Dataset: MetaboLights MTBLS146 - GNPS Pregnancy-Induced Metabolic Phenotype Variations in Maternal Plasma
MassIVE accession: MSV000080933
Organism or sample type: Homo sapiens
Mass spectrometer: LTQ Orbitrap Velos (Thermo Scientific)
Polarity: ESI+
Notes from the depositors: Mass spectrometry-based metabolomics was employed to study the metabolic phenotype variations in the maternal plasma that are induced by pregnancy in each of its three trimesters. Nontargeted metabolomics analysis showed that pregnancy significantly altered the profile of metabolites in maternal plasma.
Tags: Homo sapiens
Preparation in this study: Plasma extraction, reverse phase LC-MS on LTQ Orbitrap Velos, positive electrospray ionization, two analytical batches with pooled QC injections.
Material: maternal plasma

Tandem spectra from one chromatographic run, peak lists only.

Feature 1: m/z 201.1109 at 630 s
111.0949 29
129.0616 82
145.1496 5
147.1496 4
169.0467 5
173.0528 10
183.1055 100
184.0735 4

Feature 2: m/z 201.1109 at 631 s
101.0897 4
111.0433 26
129.0697 85
145.1482 4
147.0882 7
157.1218 5
159.1634 6
169.1924 9
173.1090 10
183.0898 100

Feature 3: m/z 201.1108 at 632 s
101.0703 4
111.0840 26
129.0404 87
145.0954 5
146.9747 6
159.1590 6
169.1065 9
173.1263 10
183.0826 100
184.1130 5

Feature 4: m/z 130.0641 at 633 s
74.0876 15
84.0880 100
86.0493 13
87.0861 28
100.0628 4
108.9154 5
113.1403 10

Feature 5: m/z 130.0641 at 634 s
84.1041 100
86.0461 18
87.0483 18
98.1274 16
113.1321 8

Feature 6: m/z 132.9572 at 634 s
86.1171 6
87.0893 7
88.0898 9
89.0151 79
101.0368 51
105.1302 100

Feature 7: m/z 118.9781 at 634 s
86.9820 8
88.9949 100
91.0614 18

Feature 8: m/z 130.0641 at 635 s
74.0719 10
84.0931 100
86.0546 16
87.0549 18
88.0739 19
99.0393 9
102.1196 27
103.1382 7
112.0058 22
113.1201 22

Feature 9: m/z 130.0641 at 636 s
84.1133 100
86.1148 11
86.9912 36
98.1209 9
102.0994 62
103.0638 4

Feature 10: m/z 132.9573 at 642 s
86.1038 6
86.9481 8
88.0295 6
88.9534 88
93.1227 6
100.9943 56
105.0853 100

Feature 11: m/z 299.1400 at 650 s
226.1729 7
239.1893 13
240.1785 16
254.2067 17
255.2160 9
257.2221 12
271.2142 100
281.2417 9
282.1903 16
284.1805 26

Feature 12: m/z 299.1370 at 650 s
238.2093 9
239.1601 11
240.1705 16
254.1795 18
255.1933 10
257.1954 12
271.2090 100
272.1825 8
282.1797 18
284.1860 29
